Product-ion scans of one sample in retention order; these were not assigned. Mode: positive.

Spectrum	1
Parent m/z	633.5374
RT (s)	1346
- 307.264 (1.00),
- 289.251 (0.78),
- 271.241 (0.35),
- 308.268 (0.33),
- 290.250 (0.22),
- 109.101 (0.17),
- 149.130 (0.14),
- 165.125 (0.13),
- 163.148 (0.10),
- 272.248 (0.10),
- 201.161 (0.08),
- 308.338 (0.08),
- 291.251 (0.08),
- 93.070 (0.07)
$$$$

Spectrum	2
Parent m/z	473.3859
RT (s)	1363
- 137.132 (1.00),
- 183.136 (0.57),
- 165.125 (0.52),
- 95.086 (0.52),
- 109.102 (0.49),
- 121.100 (0.39),
- 149.135 (0.38),
- 123.114 (0.36),
- 273.254 (0.36),
- 135.116 (0.34),
- 81.069 (0.34),
- 163.145 (0.28),
- 107.086 (0.24),
- 93.070 (0.22)
$$$$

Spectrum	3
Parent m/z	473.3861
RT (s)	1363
- 137.133 (1.00),
- 109.100 (0.64),
- 95.084 (0.63),
- 183.137 (0.62),
- 165.126 (0.59),
- 81.069 (0.56),
- 273.254 (0.42),
- 149.132 (0.41),
- 123.116 (0.32),
- 121.098 (0.31),
- 135.117 (0.27),
- 163.148 (0.24),
- 107.085 (0.23),
- 177.165 (0.23)
$$$$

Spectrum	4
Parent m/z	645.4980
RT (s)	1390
- 645.505 (1.00),
- 305.239 (0.64),
- 287.233 (0.34),
- 339.247 (0.29),
- 271.240 (0.28),
- 303.230 (0.27),
- 269.224 (0.26),
- 321.254 (0.21),
- 109.102 (0.20),
- 305.295 (0.18),
- 285.219 (0.17),
- 121.100 (0.14),
- 610.487 (0.14),
- 339.303 (0.14)
$$$$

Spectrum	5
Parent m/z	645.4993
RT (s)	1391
- 645.504 (1.00),
- 305.244 (0.27),
- 287.235 (0.22),
- 627.498 (0.18),
- 271.236 (0.15),
- 339.257 (0.14),
- 609.475 (0.13),
- 303.228 (0.13),
- 269.224 (0.11),
- 628.484 (0.11),
- 307.260 (0.10),
- 289.256 (0.10),
- 123.114 (0.10),
- 285.219 (0.10)
$$$$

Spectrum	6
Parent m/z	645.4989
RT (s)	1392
- 645.506 (1.00),
- 305.243 (0.23),
- 287.235 (0.17),
- 609.477 (0.17),
- 627.497 (0.12),
- 303.235 (0.12),
- 271.239 (0.11),
- 269.227 (0.08),
- 321.246 (0.06),
- 307.259 (0.06),
- 289.248 (0.06),
- 339.251 (0.06),
- 610.494 (0.05),
- 285.218 (0.05)
$$$$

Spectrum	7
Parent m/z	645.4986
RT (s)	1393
- 645.505 (1.00),
- 305.248 (0.17),
- 287.236 (0.12),
- 627.487 (0.11),
- 609.482 (0.10),
- 271.244 (0.09),
- 289.249 (0.06),
- 303.232 (0.05),
- 610.489 (0.05),
- 339.250 (0.05),
- 597.484 (0.05),
- 307.267 (0.04),
- 321.239 (0.04),
- 628.503 (0.04)
$$$$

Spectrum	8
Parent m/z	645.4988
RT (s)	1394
- 645.506 (1.00),
- 287.236 (0.14),
- 305.248 (0.12),
- 627.495 (0.10),
- 609.486 (0.09),
- 303.232 (0.08),
- 271.242 (0.08),
- 597.482 (0.06),
- 307.262 (0.06),
- 610.490 (0.05),
- 321.244 (0.05),
- 325.271 (0.05),
- 289.255 (0.04),
- 339.256 (0.04)
$$$$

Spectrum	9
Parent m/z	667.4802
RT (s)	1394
- 667.483 (1.00)
$$$$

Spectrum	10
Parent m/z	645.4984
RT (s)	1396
- 645.504 (1.00),
- 609.480 (0.11),
- 627.491 (0.09),
- 271.241 (0.09),
- 303.232 (0.07),
- 287.234 (0.06),
- 307.261 (0.06),
- 305.245 (0.05),
- 321.244 (0.05),
- 285.220 (0.04),
- 339.250 (0.04),
- 289.254 (0.04),
- 628.507 (0.04),
- 610.491 (0.03)
$$$$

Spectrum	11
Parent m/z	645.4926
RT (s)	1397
- 303.227 (1.00),
- 609.492 (0.97),
- 627.493 (0.82),
- 307.262 (0.81),
- 271.244 (0.71),
- 287.234 (0.63),
- 305.246 (0.58),
- 121.100 (0.50),
- 610.478 (0.49),
- 289.252 (0.49),
- 325.269 (0.46),
- 628.505 (0.43),
- 339.246 (0.42),
- 285.223 (0.39)
$$$$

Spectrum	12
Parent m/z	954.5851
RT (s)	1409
- 613.482 (1.00),
- 335.258 (0.60),
- 614.487 (0.35),
- 595.463 (0.17),
- 337.272 (0.13),
- 261.220 (0.10),
- 163.063 (0.09),
- 596.454 (0.08),
- 615.467 (0.07),
- 333.253 (0.07),
- 259.200 (0.06),
- 123.114 (0.06),
- 517.367 (0.06),
- 333.204 (0.05)
$$$$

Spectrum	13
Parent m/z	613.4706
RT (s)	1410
- 613.477 (1.00),
- 335.251 (0.22),
- 595.461 (0.10),
- 81.068 (0.09),
- 337.266 (0.09),
- 135.122 (0.08),
- 261.221 (0.08),
- 336.260 (0.07),
- 109.116 (0.07),
- 333.238 (0.06),
- 259.211 (0.06),
- 121.101 (0.06),
- 199.144 (0.05),
- 449.309 (0.05)
$$$$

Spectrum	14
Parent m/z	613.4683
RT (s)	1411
- 335.255 (1.00),
- 337.281 (0.47),
- 261.221 (0.43),
- 109.099 (0.41),
- 259.203 (0.35),
- 95.081 (0.34),
- 596.442 (0.31),
- 149.133 (0.30),
- 333.240 (0.30),
- 595.454 (0.29),
- 307.226 (0.26),
- 163.148 (0.22),
- 123.116 (0.22),
- 221.213 (0.21)
$$$$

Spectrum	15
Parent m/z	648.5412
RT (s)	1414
- 305.245 (1.00),
- 287.236 (0.89),
- 288.234 (0.26),
- 306.242 (0.25),
- 269.225 (0.24),
- 179.143 (0.18),
- 139.113 (0.16),
- 121.103 (0.15),
- 99.084 (0.12),
- 291.264 (0.11),
- 213.157 (0.10),
- 261.229 (0.10),
- 109.102 (0.09),
- 321.272 (0.09)
$$$$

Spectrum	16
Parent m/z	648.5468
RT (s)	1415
- 305.246 (1.00),
- 287.235 (0.82),
- 306.243 (0.30),
- 269.225 (0.24),
- 288.238 (0.20),
- 306.297 (0.13),
- 139.109 (0.12),
- 229.193 (0.10),
- 161.130 (0.10),
- 113.094 (0.09),
- 151.112 (0.08),
- 165.130 (0.08),
- 191.140 (0.07),
- 187.151 (0.07)
$$$$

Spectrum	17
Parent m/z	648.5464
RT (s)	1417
- 305.245 (1.00),
- 287.235 (0.95),
- 306.249 (0.26),
- 269.227 (0.25),
- 288.237 (0.20),
- 113.095 (0.12),
- 179.140 (0.11),
- 121.101 (0.10),
- 161.127 (0.10),
- 229.191 (0.09),
- 139.112 (0.08),
- 175.150 (0.08),
- 95.083 (0.07),
- 147.116 (0.07)
$$$$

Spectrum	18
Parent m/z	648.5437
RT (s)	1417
- 305.245 (1.00),
- 287.235 (0.94),
- 269.225 (0.34),
- 306.248 (0.22),
- 288.241 (0.14),
- 161.130 (0.12),
- 179.141 (0.11),
- 139.110 (0.11),
- 113.095 (0.11),
- 121.101 (0.10),
- 165.123 (0.07),
- 175.148 (0.07),
- 270.229 (0.07),
- 229.199 (0.06)
$$$$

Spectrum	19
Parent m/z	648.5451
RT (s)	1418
- 305.245 (1.00),
- 287.234 (0.88),
- 306.251 (0.25),
- 269.226 (0.22),
- 288.237 (0.20),
- 139.113 (0.11),
- 179.143 (0.10),
- 229.192 (0.10),
- 113.096 (0.09),
- 95.085 (0.07),
- 109.100 (0.07),
- 121.102 (0.06),
- 147.115 (0.06),
- 161.129 (0.05)
$$$$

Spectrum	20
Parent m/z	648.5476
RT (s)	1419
- 305.248 (1.00),
- 287.236 (0.89),
- 269.224 (0.28),
- 306.249 (0.18),
- 288.241 (0.16),
- 139.111 (0.13),
- 179.143 (0.11),
- 161.129 (0.10),
- 113.095 (0.09),
- 229.192 (0.09),
- 121.102 (0.08),
- 107.084 (0.07),
- 270.228 (0.07),
- 227.176 (0.06)
$$$$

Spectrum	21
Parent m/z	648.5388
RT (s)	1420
- 305.246 (1.00),
- 287.235 (0.90),
- 269.226 (0.40),
- 288.241 (0.21),
- 113.095 (0.21),
- 306.246 (0.21),
- 139.110 (0.13),
- 121.100 (0.11),
- 270.230 (0.11),
- 147.115 (0.10),
- 149.130 (0.10),
- 163.148 (0.09),
- 165.126 (0.09),
- 229.195 (0.09)
$$$$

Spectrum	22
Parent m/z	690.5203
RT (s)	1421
- 673.490 (1.00),
- 641.476 (0.51),
- 674.498 (0.30),
- 642.486 (0.16),
- 675.511 (0.16),
- 643.455 (0.14),
- 317.208 (0.14),
- 623.445 (0.12),
- 605.449 (0.11),
- 655.463 (0.10),
- 271.247 (0.10),
- 333.285 (0.08),
- 305.210 (0.08),
- 624.470 (0.07)
$$$$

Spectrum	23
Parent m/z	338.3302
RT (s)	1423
- 83.085 (1.00),
- 69.069 (0.59),
- 97.102 (0.53),
- 107.083 (0.38),
- 111.115 (0.37),
- 121.099 (0.34),
- 100.074 (0.33),
- 149.134 (0.31),
- 135.116 (0.30),
- 71.084 (0.29),
- 125.096 (0.29),
- 81.072 (0.29),
- 95.088 (0.27),
- 114.091 (0.26)
$$$$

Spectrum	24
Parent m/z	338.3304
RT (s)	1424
- 69.069 (1.00),
- 83.085 (0.98),
- 97.101 (0.96),
- 71.085 (0.55),
- 109.100 (0.52),
- 100.077 (0.51),
- 111.116 (0.50),
- 114.091 (0.50),
- 95.088 (0.43),
- 135.115 (0.41),
- 81.069 (0.38),
- 93.068 (0.37),
- 107.085 (0.37),
- 121.098 (0.35)
$$$$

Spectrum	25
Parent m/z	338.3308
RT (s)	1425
- 83.085 (1.00),
- 69.069 (0.73),
- 97.101 (0.67),
- 135.114 (0.38),
- 95.084 (0.38),
- 121.100 (0.36),
- 71.086 (0.35),
- 85.100 (0.35),
- 97.064 (0.35),
- 114.090 (0.33),
- 125.094 (0.32),
- 81.068 (0.30),
- 111.078 (0.30),
- 128.107 (0.27)
$$$$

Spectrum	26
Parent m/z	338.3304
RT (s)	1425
- 83.085 (1.00),
- 97.101 (0.65),
- 69.068 (0.58),
- 95.085 (0.47),
- 81.070 (0.46),
- 100.075 (0.45),
- 71.085 (0.39),
- 109.101 (0.38),
- 97.064 (0.34),
- 111.118 (0.33),
- 114.090 (0.28),
- 121.098 (0.26),
- 85.098 (0.25),
- 135.113 (0.25)
$$$$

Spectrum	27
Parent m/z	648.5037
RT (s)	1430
- 323.221 (1.00),
- 305.215 (0.64),
- 287.199 (0.39),
- 324.220 (0.20),
- 288.199 (0.16),
- 197.113 (0.14),
- 169.086 (0.10),
- 306.215 (0.09),
- 307.243 (0.09),
- 269.222 (0.08),
- 173.133 (0.07),
- 248.162 (0.06),
- 263.211 (0.06),
- 261.179 (0.05)
$$$$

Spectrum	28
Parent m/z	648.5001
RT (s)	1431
- 323.220 (1.00),
- 305.209 (0.56),
- 287.202 (0.50),
- 324.222 (0.23),
- 306.217 (0.19),
- 169.091 (0.12),
- 269.184 (0.11),
- 288.203 (0.11),
- 170.087 (0.08),
- 197.111 (0.07),
- 151.074 (0.07),
- 307.217 (0.07),
- 289.218 (0.06),
- 85.063 (0.05)
$$$$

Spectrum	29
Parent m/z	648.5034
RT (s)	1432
- 323.220 (1.00),
- 305.212 (0.58),
- 287.197 (0.45),
- 324.224 (0.29),
- 288.200 (0.15),
- 306.213 (0.12),
- 169.086 (0.11),
- 197.119 (0.09),
- 269.193 (0.07),
- 251.176 (0.04)
$$$$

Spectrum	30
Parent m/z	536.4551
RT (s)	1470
- 137.095 (1.00),
- 93.070 (0.54),
- 135.114 (0.21),
- 145.097 (0.17),
- 119.087 (0.17),
- 107.083 (0.12),
- 85.066 (0.12),
- 201.162 (0.12),
- 401.345 (0.12),
- 138.098 (0.11),
- 109.097 (0.11),
- 151.107 (0.10),
- 159.116 (0.10),
- 139.104 (0.09)
$$$$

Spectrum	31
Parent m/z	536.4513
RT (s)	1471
- 137.097 (1.00),
- 93.071 (0.51),
- 135.115 (0.28),
- 95.085 (0.25),
- 85.065 (0.16),
- 201.165 (0.14),
- 145.100 (0.13),
- 119.083 (0.13),
- 109.100 (0.11),
- 147.116 (0.11),
- 107.084 (0.10),
- 401.350 (0.09),
- 151.106 (0.09),
- 105.067 (0.09)
$$$$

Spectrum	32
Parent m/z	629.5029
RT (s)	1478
- 273.254 (1.00),
- 109.099 (0.44),
- 339.251 (0.40),
- 303.231 (0.39),
- 611.495 (0.34),
- 95.086 (0.30),
- 149.131 (0.27),
- 123.115 (0.26),
- 321.241 (0.26),
- 163.148 (0.25),
- 612.500 (0.22),
- 177.163 (0.21),
- 274.262 (0.21),
- 135.118 (0.18)
$$$$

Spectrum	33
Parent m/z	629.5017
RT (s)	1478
- 273.254 (1.00),
- 339.252 (0.49),
- 611.500 (0.43),
- 149.132 (0.41),
- 303.228 (0.41),
- 109.101 (0.39),
- 321.240 (0.37),
- 163.147 (0.33),
- 123.116 (0.31),
- 95.085 (0.28),
- 612.501 (0.24),
- 217.196 (0.22),
- 135.117 (0.21),
- 81.069 (0.20)
$$$$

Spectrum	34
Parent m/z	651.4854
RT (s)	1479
- 651.488 (1.00),
- 321.235 (0.05),
- 69.039 (0.04),
- 229.180 (0.04)
$$$$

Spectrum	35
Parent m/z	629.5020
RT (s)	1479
- 273.255 (1.00),
- 303.229 (0.48),
- 339.249 (0.41),
- 611.499 (0.39),
- 109.100 (0.36),
- 321.241 (0.33),
- 123.116 (0.33),
- 163.147 (0.32),
- 149.132 (0.31),
- 177.164 (0.26),
- 135.116 (0.25),
- 95.085 (0.25),
- 274.260 (0.24),
- 612.506 (0.19)
$$$$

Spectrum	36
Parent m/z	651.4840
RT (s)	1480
- 651.493 (1.00),
- 633.520 (0.04),
- 287.207 (0.04),
- 649.479 (0.04)
$$$$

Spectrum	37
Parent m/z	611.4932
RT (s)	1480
- 273.256 (1.00),
- 303.232 (0.62),
- 149.132 (0.59),
- 109.100 (0.50),
- 123.115 (0.47),
- 163.148 (0.46),
- 95.087 (0.44),
- 135.116 (0.39),
- 339.253 (0.34),
- 191.180 (0.30),
- 121.098 (0.29),
- 321.243 (0.27),
- 217.194 (0.26),
- 274.258 (0.25)
$$$$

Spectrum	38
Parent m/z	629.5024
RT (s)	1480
- 273.255 (1.00),
- 339.251 (0.52),
- 303.230 (0.47),
- 149.132 (0.35),
- 321.239 (0.35),
- 123.116 (0.35),
- 163.148 (0.32),
- 611.503 (0.31),
- 109.101 (0.30),
- 95.086 (0.27),
- 177.162 (0.23),
- 274.260 (0.23),
- 135.116 (0.19),
- 612.501 (0.19)
$$$$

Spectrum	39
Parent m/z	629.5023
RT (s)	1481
- 273.256 (1.00),
- 339.251 (0.48),
- 303.231 (0.40),
- 109.101 (0.36),
- 611.502 (0.34),
- 149.132 (0.32),
- 321.241 (0.31),
- 123.117 (0.29),
- 163.148 (0.25),
- 95.085 (0.25),
- 177.163 (0.23),
- 217.193 (0.19),
- 274.259 (0.19),
- 135.116 (0.17)
$$$$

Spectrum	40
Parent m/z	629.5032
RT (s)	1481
- 273.256 (1.00),
- 303.230 (0.48),
- 339.249 (0.45),
- 611.497 (0.42),
- 109.101 (0.35),
- 321.241 (0.33),
- 95.084 (0.31),
- 149.132 (0.29),
- 163.147 (0.27),
- 177.162 (0.26),
- 123.116 (0.25),
- 274.259 (0.24),
- 135.116 (0.20),
- 217.195 (0.19)
$$$$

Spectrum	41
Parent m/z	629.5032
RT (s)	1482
- 273.257 (1.00),
- 339.251 (0.48),
- 303.230 (0.44),
- 611.497 (0.39),
- 109.100 (0.38),
- 149.132 (0.33),
- 321.242 (0.30),
- 274.260 (0.30),
- 163.146 (0.29),
- 123.117 (0.27),
- 95.085 (0.26),
- 612.503 (0.23),
- 177.163 (0.22),
- 217.194 (0.18)
$$$$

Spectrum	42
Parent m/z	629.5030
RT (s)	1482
- 273.256 (1.00),
- 339.250 (0.52),
- 611.498 (0.44),
- 109.100 (0.43),
- 303.230 (0.42),
- 149.131 (0.31),
- 321.238 (0.31),
- 95.085 (0.30),
- 135.115 (0.28),
- 123.116 (0.27),
- 163.148 (0.27),
- 177.163 (0.25),
- 217.193 (0.23),
- 274.260 (0.22)
$$$$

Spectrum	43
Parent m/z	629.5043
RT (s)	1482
- 273.256 (1.00),
- 339.250 (0.51),
- 109.101 (0.39),
- 303.231 (0.39),
- 611.500 (0.39),
- 321.241 (0.37),
- 149.131 (0.36),
- 163.147 (0.30),
- 135.117 (0.28),
- 123.118 (0.27),
- 274.257 (0.24),
- 95.085 (0.24),
- 177.164 (0.23),
- 612.508 (0.21)
$$$$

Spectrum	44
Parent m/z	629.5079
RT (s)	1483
- 273.255 (1.00),
- 303.232 (0.46),
- 339.251 (0.44),
- 321.242 (0.42),
- 611.497 (0.41),
- 163.146 (0.37),
- 109.100 (0.34),
- 149.132 (0.32),
- 123.118 (0.31),
- 177.163 (0.29),
- 95.085 (0.27),
- 274.257 (0.26),
- 612.503 (0.24),
- 135.116 (0.21)
$$$$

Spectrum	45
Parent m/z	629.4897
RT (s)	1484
- 273.258 (1.00),
- 303.231 (0.56),
- 611.498 (0.51),
- 339.250 (0.50),
- 321.238 (0.39),
- 123.116 (0.36),
- 109.101 (0.33),
- 95.085 (0.32),
- 163.147 (0.31),
- 149.132 (0.29),
- 135.116 (0.26),
- 177.163 (0.24),
- 612.500 (0.22),
- 593.485 (0.22)
$$$$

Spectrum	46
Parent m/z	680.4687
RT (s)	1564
- 663.449 (1.00),
- 607.384 (0.36),
- 664.472 (0.30),
- 608.414 (0.12),
- 551.322 (0.11),
- 665.437 (0.08),
- 519.364 (0.07),
- 666.423 (0.05),
- 575.545 (0.05),
- 665.617 (0.05),
- 609.393 (0.05)
$$$$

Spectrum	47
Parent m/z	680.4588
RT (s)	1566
- 663.444 (1.00),
- 664.457 (0.41),
- 607.383 (0.26),
- 665.462 (0.14),
- 608.383 (0.10),
- 551.332 (0.09)
$$$$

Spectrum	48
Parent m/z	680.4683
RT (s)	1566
- 663.450 (1.00),
- 664.448 (0.50),
- 607.383 (0.41),
- 665.448 (0.15),
- 551.328 (0.13),
- 608.393 (0.11),
- 664.705 (0.09),
- 619.973 (0.06),
- 609.402 (0.06),
- 607.595 (0.06),
- 664.784 (0.05),
- 556.107 (0.05),
- 496.256 (0.04),
- 265.249 (0.04)
$$$$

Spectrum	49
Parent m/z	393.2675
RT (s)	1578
- 376.256 (1.00),
- 377.266 (0.24),
- 377.351 (0.05)
$$$$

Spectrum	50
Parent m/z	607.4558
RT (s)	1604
- 607.465 (1.00),
- 550.776 (0.06),
- 438.407 (0.05)
$$$$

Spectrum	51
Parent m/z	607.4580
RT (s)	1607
- 607.463 (1.00),
- 175.140 (0.12),
- 177.156 (0.06),
- 135.117 (0.06),
- 281.245 (0.06),
- 273.276 (0.06),
- 105.077 (0.05)
$$$$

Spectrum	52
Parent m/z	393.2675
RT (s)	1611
- 376.258 (1.00),
- 377.261 (0.38),
- 302.188 (0.05),
- 378.263 (0.04)
$$$$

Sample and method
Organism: Eremophila abietina
Acquired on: micrOTOF-Q II
Preparation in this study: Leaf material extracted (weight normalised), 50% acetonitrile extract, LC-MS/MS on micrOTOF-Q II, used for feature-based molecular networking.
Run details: phylogenetic clade: h11; material: leaf extract; setting: eremean
Dataset: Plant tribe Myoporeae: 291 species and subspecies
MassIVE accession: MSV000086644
